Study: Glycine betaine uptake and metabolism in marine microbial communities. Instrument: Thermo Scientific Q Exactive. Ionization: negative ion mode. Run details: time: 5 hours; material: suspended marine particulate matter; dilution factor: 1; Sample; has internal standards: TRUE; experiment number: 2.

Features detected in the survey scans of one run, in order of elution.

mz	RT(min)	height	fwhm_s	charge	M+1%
118.0398	4.45	7.1e5	7	-	-
177.0773	4.45	3.4e5	5	-	-
119.0603	4.45	1.7e5	7	-	-
141.0004	4.47	1.3e5	11	-	-
61.0166	4.48	1.1e6	4	-	-
188.9386	4.48	1.7e5	19	-	-
249.0978	4.48	1.0e5	9	-	-
117.9275	4.50	2.1e5	44	-	-
228.9315	4.50	1.5e5	37	-	-
89.0231	4.51	1.0e5	15	-	-
88.0391	4.53	1.1e5	9	-	-
88.0027	4.54	1.7e5	92	-	-
154.0864	4.54	1.5e5	92	-	-
120.0555	4.58	9.7e5	4	-	-
130.0399	4.58	7.7e5	4	-	-
171.0666	4.58	7.4e5	4	-	-
105.0446	4.58	7.0e5	6	-	-
157.0509	4.58	6.1e5	4	-	-
159.0666	4.58	5.9e5	5	-	-
131.0352	4.58	5.8e5	12	-	-
144.0556	4.58	4.6e5	4	-	-
175.0617	4.58	4.4e5	4	-	-
162.0776	4.58	3.9e5	3	-	-
172.0620	4.58	3.6e5	10	-	-
213.0883	4.58	2.9e5	11	-	-
135.0665	4.58	2.8e5	12	-	-
164.0343	4.58	1.9e5	57	-	-
119.0603	4.58	1.9e5	9	-	-
60.8693	4.59	8.1e5	7	-	-
131.0702	4.59	1.5e5	30	-	-
135.0963	4.59	1.4e5	5	-	-
60.9667	4.61	8.3e5	5	-	-
61.1145	4.61	7.9e5	10	-	-
134.0712	4.61	1.6e5	4	-	-
102.0548	4.62	1.4e5	21	-	-
96.9588	4.64	1.4e5	20	-	-
71.0126	4.67	5.1e5	38	-	-
180.0932	4.67	4.1e5	37	-	-
178.0803	4.67	2.1e5	42	-	-
61.0359	4.69	3.3e5	19	-	-
189.0774	4.69	2.9e5	6	-	-
173.0460	4.69	1.6e5	5	-	-
336.3273	4.69	1.2e5	7	-	-
138.0185	4.70	1.4e5	5	-	-
114.9350	4.72	5.9e5	6	-	-
136.0505	4.72	5.5e5	4	-	-
72.0078	4.72	1.8e5	58	-	-
128.0342	4.72	1.1e5	8	-	-
123.0665	4.73	1.6e5	13	-	-
95.9789	4.75	2.1e5	39	-	-
90.9701	4.75	1.1e5	8	-	-
114.9350	4.76	6.5e5	19	-	-
61.0172	4.76	4.5e5	17	-	-
162.9591	4.76	1.7e5	38	-	-
87.0076	4.76	1.1e5	8	-	-
61.0058	4.78	2.2e5	13	-	-
117.0186	4.81	1.6e5	10	-	-
281.2484	4.81	1.1e5	6	-	-
92.0242	4.84	1.2e6	4	-	-
105.0446	4.84	1.2e6	4	-	-
133.0508	4.84	1.1e6	5	-	-
186.0778	4.84	1.1e6	5	-	-
150.0663	4.84	1.0e6	4	-	-
157.0510	4.84	1.0e6	5	-	-
159.0666	4.84	1.0e6	6	-	-
148.0505	4.84	1.0e6	5	-	-
131.0351	4.84	9.6e5	5	-	-
147.0665	4.84	9.6e5	5	-	-
118.0398	4.84	9.4e5	5	-	-
136.0505	4.84	8.0e5	4	-	-
175.0616	4.84	7.7e5	5	-	-
198.0779	4.84	7.3e5	6	-	-
134.0348	4.84	7.2e5	4	-	-
162.0663	4.84	7.1e5	5	-	-
123.0552	4.84	6.6e5	6	-	-
124.0504	4.84	6.4e5	5	-	-
177.0773	4.84	6.1e5	8	-	-
173.0823	4.84	6.0e5	6	-	-
144.0556	4.84	5.8e5	5	-	-
172.0620	4.84	5.7e5	6	-	-
225.0889	4.84	5.6e5	7	-	-
189.0774	4.84	5.5e5	6	-	-
135.0665	4.84	5.5e5	4	-	-
81.0445	4.84	5.4e5	7	-	-
138.0661	4.84	5.3e5	7	-	-
96.0554	4.84	5.2e5	5	-	-
61.0024	4.84	5.1e5	18	-	-
90.0085	4.84	4.9e5	6	-	-
146.0714	4.84	4.9e5	6	-	-
149.0457	4.84	4.7e5	6	-	-
122.0348	4.84	4.6e5	5	-	-
111.0552	4.84	4.5e5	14	-	-
160.0618	4.84	4.3e5	7	-	-
110.0347	4.84	4.2e5	14	-	-
108.0555	4.84	3.8e5	5	-	-
200.0934	4.84	3.5e5	7	-	-
134.0712	4.84	3.2e5	6	-	-
239.1053	4.84	2.8e5	4	-	-
160.0507	4.84	2.7e5	5	-	-
108.0191	4.84	2.1e5	19	-	-
137.0346	4.84	1.2e5	5	-	-
95.9829	4.86	1.1e5	8	-	-
68.0129	4.87	5.3e5	10	-	-
92.0493	4.87	1.5e5	12	-	-
96.9761	4.87	1.2e5	4	-	-
65.0133	4.89	9.7e5	7	-	-
82.0285	4.89	4.4e5	7	-	-
97.0395	4.89	2.9e5	16	-	-
74.0234	4.89	1.5e5	11	-	-
100.0028	4.89	1.0e5	8	-	-
562.8733	4.90	1.1e5	8	-	-
228.9317	4.90	1.0e5	7	-	-
194.9052	4.92	2.4e5	40	-	-
129.0547	4.94	1.4e5	8	-	-
87.0075	4.94	1.2e5	13	-	-
239.1125	4.95	9.5e4	20	-	-
93.0001	4.97	7.3e5	16	-	-
122.9664	4.98	1.1e5	11	-	-
115.0389	5.00	9.9e4	11	-	-
65.0133	5.01	8.8e5	8	-	-
145.0508	5.01	7.2e5	9	-	-
82.0285	5.01	6.9e5	4	-	-
92.0241	5.01	5.5e5	9	-	-
68.0129	5.01	5.5e5	8	-	-
111.0551	5.01	4.2e5	8	-	-
138.0661	5.01	2.9e5	8	-	-
61.0052	5.01	2.5e5	10	-	-
173.0822	5.01	2.1e5	8	-	-
125.0344	5.01	1.5e5	9	-	-
336.3272	5.01	1.3e5	13	-	-
87.0187	5.01	1.3e5	14	-	-
111.0187	5.01	1.3e5	8	-	-
110.0347	5.03	2.5e5	8	-	-
108.0554	5.03	1.9e5	8	-	-
172.9571	5.03	1.1e5	7	-	-
61.0036	5.04	2.5e5	9	-	-
175.0616	5.06	2.7e5	8	-	-
227.2012	5.06	1.9e5	57	-	-
134.0712	5.06	1.5e5	8	-	-
325.1842	5.06	1.4e5	24	-	-
107.0432	5.08	3.6e5	6	-	-
135.0665	5.08	2.2e5	6	-	-
112.9360	5.09	1.8e5	23	-	-
60.9666	5.12	1.1e6	7	-	-
79.9561	5.12	1.3e5	6	-	-
227.8257	5.14	2.3e5	46	-	-
140.9852	5.14	1.4e5	22	-	-
114.9350	5.15	5.4e5	7	-	-
61.0268	5.15	3.6e5	14	-	-
61.0172	5.17	7.2e5	18	-	-
205.9558	5.17	1.4e5	15	-	-
198.0777	5.18	1.9e5	15	-	-
102.0548	5.20	1.3e5	22	-	-
74.0234	5.22	1.3e5	6	-	-
115.0389	5.22	1.1e5	8	-	-
130.0399	5.23	5.4e5	14	-	-
227.8217	5.23	2.4e5	29	-	-
172.0620	5.23	1.9e5	11	-	-
119.0603	5.23	1.5e5	7	-	-
138.0186	5.23	1.2e5	6	-	-
123.9008	5.23	1.2e5	18	-	-
114.0185	5.25	1.4e5	7	-	-
134.0461	5.26	8.4e5	28	-	-
60.8694	5.26	7.9e5	4	-	-
61.0072	5.26	2.0e5	13	-	-
96.0079	5.26	1.2e5	7	-	-
61.0269	5.28	3.2e5	17	-	-
239.1397	5.28	1.2e5	7	-	-
120.0555	5.29	6.5e5	10	-	-
261.0961	5.29	3.8e5	30	-	-
157.0510	5.29	3.7e5	13	-	-
161.0823	5.29	1.4e5	7	-	-
61.0038	5.31	3.1e5	6	-	-
198.0778	5.31	2.6e5	5	-	-
225.0889	5.31	1.2e5	11	-	-
94.0285	5.32	8.3e5	20	-	-
60.8694	5.32	6.4e5	7	-	-
114.9350	5.34	6.1e5	21	-	-
154.0864	5.34	1.6e5	44	-	-
122.9663	5.34	1.0e5	5	-	-
216.0888	5.35	1.1e5	10	-	-
171.0666	5.37	4.9e5	12	-	-
185.0824	5.37	1.7e5	5	-	-
141.0003	5.37	1.3e5	7	-	-
96.9761	5.37	1.3e5	13	-	-
63.9994	5.38	1.5e5	6	-	-
96.9588	5.40	2.3e5	19	-	-
92.0493	5.40	1.4e5	13	-	-
135.0432	5.42	1.1e5	6	-	-
87.0187	5.43	1.3e5	17	-	-
61.0015	5.45	6.3e5	5	-	-
60.8694	5.45	5.5e5	7	-	-
560.8753	5.45	2.3e5	42	-	-
112.9844	5.45	9.4e4	7	-	-
133.0508	5.46	5.6e5	11	-	-
67.0289	5.46	2.5e5	6	-	-
89.0231	5.48	1.0e6	49	-	-
61.0040	5.48	5.0e5	5	-	-
61.0027	5.48	4.5e5	12	-	-
61.0035	5.48	3.9e5	6	-	-
147.0665	5.48	3.7e5	15	-	-
173.0824	5.48	2.4e5	22	-	-
162.0775	5.48	2.2e5	24	-	-
175.0616	5.48	2.1e5	27	-	-
188.9386	5.48	1.5e5	12	-	-
109.0508	5.48	1.5e5	8	-	-
184.0620	5.48	1.1e5	7	-	-
137.9394	5.49	2.0e5	80	-	-
115.0388	5.49	1.3e5	31	-	-
148.0506	5.51	5.3e5	6	-	-
177.0774	5.51	2.8e5	10	-	-
239.1397	5.51	1.6e5	14	-	-
190.0726	5.51	1.5e5	7	-	-
164.0821	5.51	1.5e5	7	-	-
102.0548	5.51	1.5e5	20	-	-
174.0776	5.51	1.4e5	10	-	-
135.0553	5.51	1.4e5	12	-	-
137.0345	5.51	1.2e5	11	-	-
96.0079	5.51	9.8e4	8	-	-
92.0241	5.52	1.0e6	4	-	-
145.0509	5.52	8.7e5	7	-	-
82.0286	5.52	7.9e5	4	-	-
68.0129	5.52	6.8e5	8	-	-
136.0504	5.52	6.8e5	8	-	-
110.0347	5.52	6.2e5	6	-	-
121.0507	5.52	5.6e5	10	-	-
111.0551	5.52	5.0e5	5	-	-
123.0552	5.52	4.9e5	10	-	-
150.0663	5.52	4.7e5	7	-	-
159.0666	5.52	4.6e5	9	-	-
163.0615	5.52	4.5e5	13	-	-
138.0661	5.52	4.4e5	5	-	-
122.0347	5.52	4.2e5	6	-	-
86.0235	5.52	4.2e5	27	-	-
134.0349	5.52	4.1e5	29	-	-
99.0187	5.52	4.0e5	8	-	-
65.9971	5.52	3.8e5	10	-	-
124.0504	5.52	3.6e5	10	-	-
90.0085	5.52	2.8e5	10	-	-
135.0664	5.52	2.6e5	11	-	-
97.0395	5.52	2.6e5	9	-	-
172.0621	5.52	2.6e5	6	-	-
225.0890	5.52	1.9e5	7	-	-
100.0392	5.52	1.8e5	60	-	-
111.0188	5.52	1.7e5	7	-	-
72.0078	5.52	1.6e5	12	-	-
157.0113	5.52	1.2e5	11	-	-
61.0168	5.54	7.4e5	6	-	-
76.9687	5.54	4.0e5	232	-	-
172.9572	5.54	1.1e5	10	-	-
61.0271	5.55	3.1e5	28	-	-
141.0003	5.55	9.9e4	7	-	-
131.0352	5.57	4.7e5	16	-	-
144.0557	5.57	2.7e5	9	-	-
161.0823	5.57	2.1e5	10	-	-
239.1060	5.57	1.2e5	24	-	-
165.0773	5.58	1.3e5	8	-	-
61.0367	5.60	1.7e5	5	-	-
87.0075	5.60	1.2e5	7	-	-
114.9350	5.61	5.6e5	11	-	-
311.1687	5.61	2.1e5	68	-	-
228.9315	5.61	1.7e5	48	-	-
80.0104	5.63	1.9e5	119	-	-
325.1842	5.63	1.1e5	11	-	-
60.8693	5.64	8.0e5	12	-	-
88.0027	5.64	1.7e5	21	-	-
227.2012	5.64	1.6e5	70	-	-
128.0341	5.64	1.1e5	12	-	-
60.8695	5.66	6.2e5	20	-	-
61.0164	5.66	5.9e5	16	-	-
162.9590	5.69	2.2e5	60	-	-
61.0097	5.69	1.8e5	6	-	-
194.9051	5.71	2.5e5	16	-	-
227.8240	5.72	2.1e5	11	-	-
96.9761	5.74	1.8e5	31	-	-
336.3270	5.74	1.6e5	11	-	-
114.9350	5.75	5.9e5	11	-	-
84.0078	5.77	2.7e5	5	-	-
65.9971	5.78	1.9e5	9	-	-
172.0065	5.81	2.2e5	26	-	-
138.0185	5.81	1.7e5	75	-	-
72.9918	5.81	1.5e5	11	-	-
157.0113	5.81	1.1e5	17	-	-
92.0241	5.84	1.1e6	5	-	-
121.0507	5.84	1.0e6	5	-	-
120.0555	5.84	9.4e5	6	-	-
130.0399	5.84	7.8e5	4	-	-
163.0615	5.84	7.7e5	6	-	-
148.0505	5.84	7.5e5	4	-	-
186.0777	5.84	7.4e5	4	-	-
159.0666	5.84	7.2e5	4	-	-
136.0504	5.84	6.9e5	5	-	-
171.0667	5.84	6.9e5	4	-	-
147.0665	5.84	6.7e5	4	-	-
150.0662	5.84	6.6e5	4	-	-
157.0509	5.84	6.2e5	4	-	-
134.0348	5.84	6.0e5	4	-	-
105.0446	5.84	6.0e5	6	-	-
118.0398	5.84	5.8e5	4	-	-
177.0772	5.84	4.4e5	6	-	-
175.0617	5.84	4.1e5	4	-	-
124.0504	5.84	4.1e5	5	-	-
173.0823	5.84	4.0e5	4	-	-
162.0663	5.84	4.0e5	9	-	-
162.0775	5.84	3.7e5	14	-	-
135.0664	5.84	3.5e5	5	-	-
256.2361	5.84	3.4e5	102	-	-
146.0713	5.84	3.1e5	8	-	-
172.0620	5.84	2.9e5	4	-	-
116.0242	5.84	2.8e5	5	-	-
213.0882	5.84	2.8e5	4	-	-
200.0935	5.84	2.8e5	5	-	-
96.0554	5.84	2.7e5	5	-	-
149.0458	5.84	2.7e5	4	-	-
121.0395	5.84	2.5e5	5	-	-
161.0823	5.84	2.3e5	3	-	-
173.0459	5.84	2.1e5	8	-	-
204.0885	5.84	2.0e5	4	-	-
72.0078	5.84	1.5e5	14	-	-
61.0168	5.86	7.3e5	6	-	-
101.0595	5.91	2.7e5	60	-	-
141.0004	5.91	1.4e5	46	-	-
167.0567	5.91	1.4e5	6	-	-
60.8694	5.92	6.0e5	8	-	-
136.0505	5.94	9.8e5	4	-	-
133.0508	5.94	9.5e5	6	-	-
121.0507	5.94	9.4e5	4	-	-
105.0446	5.94	9.3e5	4	-	-
130.0399	5.94	9.3e5	4	-	-
131.0352	5.94	9.0e5	6	-	-
148.0505	5.94	8.9e5	5	-	-
82.0285	5.94	8.6e5	4	-	-
186.0777	5.94	8.4e5	5	-	-
134.0349	5.94	8.4e5	4	-	-
123.0552	5.94	8.2e5	4	-	-
157.0510	5.94	8.1e5	4	-	-
150.0662	5.94	7.8e5	4	-	-
118.0399	5.94	7.7e5	4	-	-
81.0445	5.94	7.7e5	4	-	-
68.0129	5.94	7.6e5	5	-	-
110.0347	5.94	7.5e5	6	-	-
159.0666	5.94	7.4e5	4	-	-
111.0551	5.94	7.4e5	4	-	-
124.0504	5.94	6.4e5	4	-	-
122.0348	5.94	5.6e5	5	-	-
138.0661	5.94	5.6e5	6	-	-
95.0238	5.94	5.5e5	4	-	-
108.0554	5.94	4.1e5	9	-	-
144.0556	5.94	4.0e5	6	-	-
99.0187	5.94	3.9e5	5	-	-
198.0779	5.94	3.7e5	6	-	-
134.0712	5.94	3.5e5	6	-	-
97.0395	5.94	3.4e5	13	-	-
114.0184	5.94	3.3e5	4	-	-
111.0188	5.94	3.0e5	18	-	-
125.0344	5.94	1.7e5	23	-	-
74.0234	5.94	1.6e5	16	-	-
72.0078	5.95	2.0e5	8	-	-
60.9734	5.95	1.4e5	14	-	-
61.0103	5.97	1.7e5	19	-	-
114.9350	5.98	5.9e5	11	-	-
60.9567	6.00	2.9e5	21	-	-
115.0389	6.00	9.3e4	16	-	-
61.0092	6.01	1.7e5	8	-	-
243.0619	6.04	1.8e5	15	-	-
325.1843	6.04	1.3e5	14	-	-
92.0493	6.06	1.9e5	19	-	-
61.9982	6.06	1.9e5	9	-	-
117.9275	6.06	1.7e5	101	-	-
122.9662	6.06	1.0e5	13	-	-
107.0369	6.07	1.3e5	14	-	-
120.0555	6.10	1.0e6	4	-	-
131.0351	6.10	7.5e5	6	-	-
171.0666	6.10	6.3e5	9	-	-
133.0508	6.10	6.1e5	6	-	-
147.0665	6.10	4.6e5	5	-	-
116.0242	6.10	2.4e5	6	-	-
185.0823	6.10	1.7e5	6	-	-
239.1397	6.10	1.6e5	52	-	-
239.1061	6.10	1.6e5	25	-	-
72.9918	6.10	1.3e5	15	-	-
61.0013	6.15	1.1e6	4	-	-
61.0040	6.15	2.7e5	16	-	-
60.9784	6.15	2.5e5	41	-	-
281.9971	6.15	1.1e5	8	-	-
106.9795	6.16	1.3e5	18	-	-
114.9349	6.18	5.6e5	5	-	-
154.0864	6.18	1.3e5	63	-	-
216.0247	6.18	1.2e5	18	-	-
90.9700	6.18	1.1e5	9	-	-
101.0232	6.18	1.1e5	12	-	-
208.0610	6.18	1.0e5	7	-	-
60.8694	6.20	6.2e5	6	-	-
72.0078	6.23	1.3e5	12	-	-
156.1020	6.23	1.2e5	16	-	-
65.0132	6.24	7.3e5	6	-	-
148.0506	6.24	6.5e5	4	-	-
136.0505	6.24	6.5e5	4	-	-
163.0615	6.24	6.2e5	6	-	-
186.0777	6.24	5.4e5	5	-	-
